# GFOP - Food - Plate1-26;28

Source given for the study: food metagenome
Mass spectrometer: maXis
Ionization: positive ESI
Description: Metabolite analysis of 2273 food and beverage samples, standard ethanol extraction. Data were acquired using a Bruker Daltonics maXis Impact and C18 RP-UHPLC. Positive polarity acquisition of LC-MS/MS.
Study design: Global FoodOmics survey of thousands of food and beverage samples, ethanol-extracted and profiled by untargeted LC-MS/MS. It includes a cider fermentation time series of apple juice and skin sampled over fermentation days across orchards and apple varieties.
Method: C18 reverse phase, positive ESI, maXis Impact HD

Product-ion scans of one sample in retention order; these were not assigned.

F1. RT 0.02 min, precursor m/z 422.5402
<productMz>149.013 131.002 167.024 98.974 166.982 331.954 202.999 393.960</productMz>
<I>999 799 615 147 111 105 98 97</I>

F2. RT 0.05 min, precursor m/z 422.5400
<productMz>149.013 131.002 167.023 98.977 112.992 351.962 185.032 393.975 135.002</productMz>
<I>999 753 272 164 147 132 121 93 90</I>

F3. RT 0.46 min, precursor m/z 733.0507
<productMz>622.028 377.018 131.004 644.015 167.027 623.036 149.014 376.455 115.039</productMz>
<I>999 394 374 357 292 266 230 151 116</I>

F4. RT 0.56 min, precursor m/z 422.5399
<productMz>149.015 131.003 167.025 112.992 188.991 415.976 116.988 377.023 245.940 317.997 297.989</productMz>
<I>999 818 656 169 128 125 112 109 106 102 101</I>

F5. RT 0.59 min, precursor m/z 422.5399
<productMz>131.003 149.011 167.024 100.993 287.942</productMz>
<I>999 810 451 113 110</I>

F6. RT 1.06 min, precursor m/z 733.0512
<productMz>622.029 149.014 644.016 377.016 131.003 167.026 602.012 623.025 349.017 495.253</productMz>
<I>999 487 424 348 293 92 92 80 75 72</I>

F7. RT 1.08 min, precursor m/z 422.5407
<productMz>131.001 149.014 167.022 112.992 98.975 274.954 393.968 239.043</productMz>
<I>999 868 441 198 139 130 118 103</I>

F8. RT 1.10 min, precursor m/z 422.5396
<productMz>149.013 131.003 167.023 98.975 112.990 413.974 289.941</productMz>
<I>999 988 469 157 150 137 128</I>

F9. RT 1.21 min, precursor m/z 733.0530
<productMz>622.029 149.013 644.012 131.003 602.021 167.024 377.022 397.029 539.999 185.034</productMz>
<I>999 384 278 185 124 114 111 61 61 54</I>

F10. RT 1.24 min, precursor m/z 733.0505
<productMz>622.028 377.014 149.013 644.010 131.003 167.024 623.034 602.022 386.013</productMz>
<I>999 682 628 549 450 232 213 170 115</I>

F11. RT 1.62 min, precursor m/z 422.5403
<productMz>149.013 131.002 167.022 98.975 415.972 112.996 277.066 100.994 297.991</productMz>
<I>999 738 448 247 198 140 132 124 108</I>

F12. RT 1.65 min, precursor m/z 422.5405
<productMz>149.013 131.003 167.023 393.973 297.990 116.985 307.988 351.956</productMz>
<I>999 803 284 127 115 106 102 90</I>

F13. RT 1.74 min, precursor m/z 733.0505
<productMz>622.028 644.007 377.018 149.014 131.002 167.024 623.035 602.023 386.017</productMz>
<I>999 524 437 305 277 167 159 107 94</I>

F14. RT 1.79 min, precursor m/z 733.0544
<productMz>622.032 377.016 131.002 644.015 149.013 167.026 386.022 623.040 643.959</productMz>
<I>999 406 353 340 339 146 124 99 91</I>

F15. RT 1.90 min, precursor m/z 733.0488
<productMz>622.033 149.014 644.009 131.003 167.026 377.021 623.034</productMz>
<I>999 668 454 452 396 327 223</I>

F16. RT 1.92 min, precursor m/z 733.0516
<productMz>622.029 149.013 377.019 644.014 167.024 602.037 623.029 641.000</productMz>
<I>999 541 457 417 162 153 146 142</I>

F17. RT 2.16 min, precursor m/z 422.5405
<productMz>149.013 131.002 167.025 119.004 413.984 393.980 377.017 98.975</productMz>
<I>999 994 437 144 119 112 107 104</I>

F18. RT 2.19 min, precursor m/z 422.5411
<productMz>149.014 131.003 167.022 112.991 151.010 276.995 411.977 98.974</productMz>
<I>999 872 652 154 136 132 132 122</I>

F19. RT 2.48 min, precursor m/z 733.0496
<productMz>622.030 644.012 377.019 149.012 131.004 167.023 623.026 602.021 386.021 397.028 115.037</productMz>
<I>999 445 383 368 241 224 206 107 97 70 66</I>

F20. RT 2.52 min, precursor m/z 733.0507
<productMz>622.028 149.013 377.019 644.014 131.002 167.024 623.038 602.028 645.025</productMz>
<I>999 501 382 316 257 221 177 126 80</I>

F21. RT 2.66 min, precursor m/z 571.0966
<productMz>301.074 302.076 293.015 294.024 226.025 303.077 271.030 146.070 295.009</productMz>
<I>999 158 157 35 34 28 21 21 20</I>

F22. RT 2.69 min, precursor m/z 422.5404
<productMz>149.013 131.003 167.025 185.038 98.977 415.975 297.997</productMz>
<I>999 734 617 135 119 105 99</I>

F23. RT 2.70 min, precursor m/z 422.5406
<productMz>149.014 131.003 167.025 100.989 331.954 112.993 393.973 319.000 132.011 134.995</productMz>
<I>999 522 399 129 101 93 77 70 65 64</I>

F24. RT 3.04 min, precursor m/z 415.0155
<productMz>377.000 358.992 360.989 340.982 379.002 322.972 359.990 156.015 378.009 342.975 324.971 167.022</productMz>
<I>999 654 325 215 208 129 110 103 88 71 69 53</I>

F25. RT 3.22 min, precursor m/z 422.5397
<productMz>149.012 131.002 167.024 393.970 331.955 112.987 134.996 311.949 413.976 207.023 132.005 171.020</productMz>
<I>999 981 561 335 178 129 129 119 115 108 95 84</I>

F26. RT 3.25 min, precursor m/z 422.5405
<productMz>149.014 131.003 167.024 112.992 413.980 98.977 415.974 351.959 100.991 153.002 393.971 331.955 248.986 269.939</productMz>
<I>999 751 478 163 107 105 88 82 81 79 72 70 63 62</I>

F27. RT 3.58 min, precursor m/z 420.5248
<productMz>131.002 149.012 167.023 112.993 98.975 331.953 393.971 377.018 116.987 58.962 413.984 415.972</productMz>
<I>999 929 500 148 119 115 112 86 84 73 72 66</I>

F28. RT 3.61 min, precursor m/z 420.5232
<productMz>131.002 149.014 167.025 98.976 413.976 393.974 58.963 112.993 185.033 221.040 287.950</productMz>
<I>999 835 424 174 132 102 95 90 86 76 76</I>

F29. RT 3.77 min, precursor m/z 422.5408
<productMz>149.013 131.002 167.023 112.992 289.942 134.998 413.976 100.992 98.976 153.006 116.986 223.050 331.959 377.022 158.999 298.004 329.956 205.004 393.971 351.956</productMz>
<I>999 761 503 111 99 84 83 82 77 75 75 71 71 69 64 62 61 60 54 52</I>

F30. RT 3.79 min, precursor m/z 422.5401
<productMz>149.013 131.002 167.023 393.971 98.976 58.961 349.966 413.972 132.006 223.053 287.953 151.013 373.969 331.956 289.940 245.037</productMz>
<I>999 829 316 136 133 105 88 87 82 79 79 75 72 70 64 63</I>

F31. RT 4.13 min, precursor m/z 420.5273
<productMz>149.013 131.003 167.024 112.994 98.976 413.977 393.974 189.009 221.031 220.013 415.977 373.969 119.001</productMz>
<I>999 912 678 168 130 130 94 75 69 67 65 64 63</I>

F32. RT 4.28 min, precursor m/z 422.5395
<productMz>149.013 131.002 167.025 112.992 98.976 415.977 393.968 223.049 151.010 203.027 247.998 297.983</productMz>
<I>999 871 460 176 115 114 105 89 87 84 83 79</I>

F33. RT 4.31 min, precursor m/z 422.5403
<productMz>131.003 149.012 167.023 98.976 112.991 393.973 185.036 287.945 289.945 100.991 119.001 183.009 135.000 223.049 288.989 153.007 351.956 151.011</productMz>
<I>999 832 633 181 155 155 97 85 84 79 78 73 72 69 65 61 60 59</I>

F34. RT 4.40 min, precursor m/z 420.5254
<productMz>131.002 149.013 167.023 393.969 98.977 331.951 221.033 247.931 287.948 413.975 241.997</productMz>
<I>999 908 539 191 106 96 91 88 86 86 83</I>

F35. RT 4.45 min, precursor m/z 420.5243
<productMz>149.012 131.002 167.024 112.992 393.971 98.975 185.031 203.022 413.979 250.001 189.009 221.035 239.045 137.013</productMz>
<I>999 794 393 110 103 90 79 75 73 72 71 60 60 59</I>

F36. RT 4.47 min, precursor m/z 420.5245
<productMz>149.013 131.003 167.023 393.972 112.993 203.024 331.955 169.021 119.002 413.974 223.052 247.932</productMz>
<I>999 742 545 139 110 102 93 87 77 75 75 73</I>

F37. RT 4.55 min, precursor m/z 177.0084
<productMz>131.002 152.062 149.011 169.068 84.961 125.020</productMz>
<I>999 854 703 547 542 542</I>

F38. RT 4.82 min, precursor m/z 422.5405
<productMz>131.002 149.014 167.024 98.976 393.972 112.993 413.976 116.985 317.997 329.954 289.942 247.936 276.984 223.052</productMz>
<I>999 860 515 213 209 184 89 86 80 78 77 73 73 71</I>

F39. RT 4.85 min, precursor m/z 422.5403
<productMz>149.014 131.002 167.023 112.992 393.971 185.033 98.974 413.977 297.994 169.020 204.972 307.994 351.962 349.971 116.988 415.977</productMz>
<I>999 539 354 127 119 98 92 84 83 80 77 72 70 58 53 52</I>

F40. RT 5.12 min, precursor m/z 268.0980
<productMz>268.098 184.113 212.107 149.012 131.003 185.115 213.113 167.026 196.116 177.006 98.978 195.015 240.101 173.013</productMz>
<I>999 663 517 274 129 117 80 57 57 43 42 32 28 25</I>

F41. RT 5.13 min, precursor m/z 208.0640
<productMz>184.113 149.016 84.959 143.009 151.042</productMz>
<I>999 679 297 263 263</I>

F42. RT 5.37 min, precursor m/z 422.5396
<productMz>131.002 149.013 167.026 393.972 112.992 223.048 415.976 353.956 413.977 151.008 240.989 331.961</productMz>
<I>999 884 314 176 166 87 87 80 75 70 66 65</I>

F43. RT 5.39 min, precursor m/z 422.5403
<productMz>149.012 131.003 167.025 98.976 297.990 223.049 112.993 116.987 132.001 138.989 308.996</productMz>
<I>999 848 408 152 111 104 85 81 79 75 72</I>

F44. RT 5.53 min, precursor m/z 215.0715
<productMz>184.113 212.108 213.112 103.008 185.116 196.114 121.020 149.011 156.083 184.080 204.065 84.997 84.960</productMz>
<I>999 958 128 120 98 70 69 55 51 46 39 38 32</I>

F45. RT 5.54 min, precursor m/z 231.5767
<productMz>212.108 184.114 149.014 131.002 213.117 98.975 185.112 143.003</productMz>
<I>999 772 590 396 185 141 136 128</I>

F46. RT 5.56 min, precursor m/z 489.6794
<productMz>342.119 328.103 333.114 268.098 314.088 319.099 343.122 388.108 334.099 489.679 269.101 329.107 316.086 305.083 344.116 286.108 378.087 360.077</productMz>
<I>999 467 334 302 225 126 103 85 78 75 56 52 51 46 23 22 21 21</I>

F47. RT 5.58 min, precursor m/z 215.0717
<productMz>184.111 212.108 121.018 149.013 131.003 84.963 196.114 139.027 103.008</productMz>
<I>999 809 148 127 103 102 97 83 76</I>

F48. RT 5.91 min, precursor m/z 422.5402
<productMz>149.012 131.003 167.023 112.991 98.977 223.049 393.969 270.978 239.043 169.020 415.972</productMz>
<I>999 883 338 134 105 94 91 85 78 71 69</I>

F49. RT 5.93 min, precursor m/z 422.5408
<productMz>149.014 131.003 167.022 98.977 393.971 112.991 135.001</productMz>
<I>999 905 438 147 133 111 94</I>

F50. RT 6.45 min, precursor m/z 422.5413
<productMz>149.014 131.002 167.024 112.992 351.962</productMz>
<I>999 969 320 111 87</I>

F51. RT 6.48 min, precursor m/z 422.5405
<productMz>149.013 131.002 167.024 393.971 134.995 373.967 98.976 223.986 169.027 377.014</productMz>
<I>999 958 515 190 161 142 139 138 133 131</I>
